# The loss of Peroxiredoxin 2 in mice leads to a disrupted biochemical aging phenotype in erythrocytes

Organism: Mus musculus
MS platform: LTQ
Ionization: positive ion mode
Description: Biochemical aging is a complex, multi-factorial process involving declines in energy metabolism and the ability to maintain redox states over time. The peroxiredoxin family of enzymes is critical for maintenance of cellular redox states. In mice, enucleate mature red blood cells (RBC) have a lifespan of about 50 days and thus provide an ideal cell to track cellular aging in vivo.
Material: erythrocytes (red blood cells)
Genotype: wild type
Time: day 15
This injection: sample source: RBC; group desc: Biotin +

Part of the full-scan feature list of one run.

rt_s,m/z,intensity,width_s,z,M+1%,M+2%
40,382.9,1.5e4,3,-,-,-
40,321.0,1.4e4,3,-,-,-
40,302.8,1.4e4,3,-,-,-
40,333.4,9.3e3,2,-,-,-
40,414.8,8.3e3,7,-,-,-
41,268.1,6.6e4,2,-,-,-
41,221.0,2.6e4,4,-,-,-
41,267.1,1.3e4,4,-,-,-
41,525.9,9.0e3,5,-,-,-
41,471.8,3.5e4,3,-,-,-
41,251.1,1.9e4,4,-,-,-
41,334.2,9.2e3,3,-,-,-
42,373.1,3.0e4,3,-,-,-
42,355.1,2.9e4,3,-,-,-
42,200.3,2.6e4,3,-,-,-
42,193.2,1.3e4,2,-,-,-
42,302.5,9.4e3,2,-,-,-
42,337.0,9.1e3,17,-,-,-
42,187.1,6.9e4,4,-,-,-
42,121.1,4.8e4,2,1,11,-
42,248.0,4.3e4,2,1,20,-
42,219.2,3.8e4,3,-,-,-
42,173.1,3.7e4,6,-,-,-
42,279.1,3.1e4,20,-,-,-
42,283.2,1.6e4,6,-,-,-
42,391.0,1.3e4,27,-,-,-
42,252.2,1.2e4,2,-,-,-
42,280.1,1.1e4,3,-,-,-
42,253.1,9.5e3,2,-,-,-
42,208.2,8.9e3,2,-,-,-
43,325.3,1.3e4,33,-,-,-
43,299.1,9.8e3,7,-,-,-
43,159.1,3.0e4,4,-,-,-
43,345.9,1.4e4,2,-,-,-
43,270.9,8.7e3,5,-,-,-
44,138.1,5.0e4,2,-,-,-
44,113.1,1.6e4,6,-,-,-
44,292.2,9.0e3,2,-,-,-
44,323.2,2.9e4,3,-,-,-
44,454.9,2.6e4,3,1,20,-
44,115.2,1.4e4,16,-,-,-
45,379.3,1.6e4,4,1,25,-
45,453.9,1.0e4,2,-,-,-
46,162.1,6.1e4,2,-,-,-
46,394.4,3.8e4,6,-,-,-
46,509.9,8.7e3,2,-,-,-
46,303.1,8.7e3,2,-,-,-
46,244.1,2.5e4,2,-,-,-
46,310.1,1.9e4,4,-,-,-
46,272.1,1.7e4,5,-,-,-
46,370.3,1.7e4,4,-,-,-
46,214.1,9.1e3,30,-,-,-
47,255.1,1.6e4,5,-,-,-
47,229.1,1.2e4,15,-,-,-
47,344.3,1.1e4,3,-,-,-
47,277.1,1.1e4,3,-,-,-
47,247.1,9.9e3,8,-,-,-
47,369.3,3.9e4,7,-,-,-
47,144.2,2.9e4,3,-,-,-
48,459.1,6.5e4,3,1,28,15
48,184.1,2.1e4,3,-,-,-
48,268.1,1.8e4,3,-,-,-
48,252.1,1.3e4,3,-,-,-
48,684.1,9.4e3,2,1,62,-
48,686.2,7.6e3,3,1,44,-
49,296.1,8.4e3,3,-,-,-
50,246.1,4.4e4,5,-,-,-
50,346.0,2.2e4,4,-,-,-
50,175.1,3.2e4,4,-,-,-
50,269.0,3.0e4,3,-,-,-
50,271.1,9.3e3,10,-,-,-
51,291.9,1.9e4,4,-,-,-
51,330.0,1.3e4,12,-,-,-
51,308.9,2.1e4,4,-,-,-
51,314.1,1.1e4,4,-,-,-
51,293.1,1.0e4,6,-,-,-
52,315.1,7.6e3,8,-,-,-
53,336.1,2.5e4,4,-,-,-
53,578.0,8.8e3,2,1,15,-
54,278.1,4.7e4,3,-,-,-
54,245.1,1.1e4,3,-,-,-
55,248.1,9.8e3,3,-,-,-
55,394.4,3.8e4,7,-,-,-
56,249.1,2.7e4,2,1,21,-
57,411.7,9.4e3,3,-,-,-
59,412.1,7.7e3,11,-,-,-
59,526.9,2.3e4,10,-,-,-
60,218.2,2.2e4,3,-,-,-
60,162.1,1.9e4,3,-,-,-
60,224.1,1.7e4,4,-,-,-
60,274.2,1.0e4,2,-,-,-
60,240.1,7.9e3,4,-,-,-
60,484.3,4.5e4,4,1,27,6
60,428.0,3.9e4,11,-,-,-
60,133.1,3.7e4,2,-,-,-
60,256.1,1.5e4,3,-,-,-
61,411.0,1.5e4,10,-,-,-
61,186.1,4.5e4,14,-,-,-
61,244.1,7.9e3,5,-,-,-
62,130.2,2.8e4,2,-,-,-
63,409.1,2.8e4,2,1,27,-
64,203.1,3.2e4,3,-,-,-
64,429.1,7.7e3,11,-,-,-
65,338.0,4.2e4,2,-,-,-
65,563.8,3.7e4,2,1,47,-
65,535.2,1.5e4,2,-,-,-
65,337.1,1.1e4,3,-,-,-
65,419.0,8.3e3,23,-,-,-
66,229.9,4.8e4,2,-,-,-
66,192.1,2.6e4,2,-,-,-
66,357.0,2.5e4,2,-,-,-
66,208.0,1.8e4,4,-,-,-
66,276.0,1.2e4,2,-,-,-
66,359.0,9.6e3,2,1,34,26
66,481.7,8.9e3,2,-,-,-
66,229.1,1.5e4,8,-,-,-
66,158.2,1.4e4,2,-,-,-
66,356.1,1.3e4,2,-,-,-
66,279.9,3.1e4,2,-,-,-
66,399.0,1.5e4,1,-,-,-
66,219.2,1.1e4,2,-,-,-
66,285.1,9.0e3,4,-,-,-
66,246.2,8.3e3,2,-,-,-
66,386.0,7.9e3,2,-,-,-
67,222.0,2.7e4,3,-,-,-
67,108.1,1.7e4,3,-,-,-
67,207.1,1.2e4,3,-,-,-
67,236.0,9.6e3,4,-,-,-
67,252.1,8.1e3,2,-,-,-
67,570.9,7.5e3,2,-,-,-
67,212.2,2.5e4,3,-,-,-
67,579.6,9.4e3,3,-,-,-
67,382.0,8.9e3,2,-,-,-
67,109.1,7.8e3,3,-,-,-
68,212.9,5.0e4,2,-,-,-
68,608.0,4.0e4,2,-,-,-
68,191.0,3.9e4,2,-,-,-
68,136.1,2.5e4,2,-,-,-
68,283.1,2.0e4,3,-,-,-
68,475.9,1.8e4,2,-,-,-
68,240.2,1.0e4,2,-,-,-
68,315.2,9.4e3,2,-,-,-
68,266.9,9.2e3,2,-,-,-
68,452.1,8.8e3,3,-,-,-
68,296.1,8.8e3,3,-,-,-
68,318.1,7.5e3,6,-,-,-
68,369.1,3.2e4,2,-,-,-
68,175.1,2.6e4,3,-,-,-
68,320.9,1.8e4,3,-,-,-
68,258.9,1.3e4,2,-,-,-
68,258.2,9.6e3,5,-,-,-
68,293.1,8.7e3,3,-,-,-
68,365.2,7.4e3,3,-,-,-
68,546.9,5.0e4,3,1,35,19
68,271.1,1.0e4,4,-,-,-
68,320.1,9.3e3,4,-,-,-
70,920.8,2.8e4,3,-,-,-
70,231.1,2.6e4,3,-,-,-
70,392.2,1.2e4,2,-,-,-
70,251.1,2.0e4,3,-,-,-
70,330.1,1.9e4,4,-,-,-
70,443.6,4.8e4,2,1,26,-
70,292.2,2.9e4,2,-,-,-
70,655.9,2.0e4,1,1,21,-
70,290.1,1.5e4,3,1,29,-
71,167.0,3.2e4,25,-,-,-
71,289.1,2.0e4,3,-,-,-
71,273.1,1.5e4,3,-,-,-
71,346.0,8.1e3,4,-,-,-
71,197.0,3.1e4,4,-,-,-
71,412.1,1.1e4,4,-,-,-
72,223.9,2.4e4,4,-,-,-
72,744.0,3.0e4,3,1,24,-
72,121.1,2.8e4,3,-,-,-
72,109.2,1.4e4,5,-,-,-
73,178.0,1.9e4,12,-,-,-
73,364.1,8.9e3,6,-,-,-
73,152.1,5.0e4,20,-,-,-
73,209.9,3.5e4,10,-,-,-
73,349.1,3.2e4,4,-,-,-
74,685.9,1.6e4,2,-,-,-
74,216.1,9.9e3,9,-,-,-
75,333.3,3.0e4,4,1,30,-
75,762.8,1.0e4,2,1,49,-
75,382.2,9.2e3,5,-,-,-
75,248.1,9.0e3,2,-,-,-
76,247.1,2.2e4,4,-,-,-
76,344.1,4.7e4,2,1,18,13
76,121.2,4.1e4,3,-,-,-
76,352.1,8.6e3,3,-,-,-
77,174.1,1.8e4,10,-,-,-
77,366.1,9.4e3,4,-,-,-
77,245.1,8.3e3,7,-,-,-
77,228.1,7.9e3,5,-,-,-
77,233.3,1.1e4,8,-,-,-
78,145.1,4.9e4,5,-,-,-
78,234.1,2.7e4,10,-,-,-
78,276.1,2.5e4,2,1,24,-
78,194.1,1.6e4,7,-,-,-
78,113.2,1.1e4,10,-,-,-
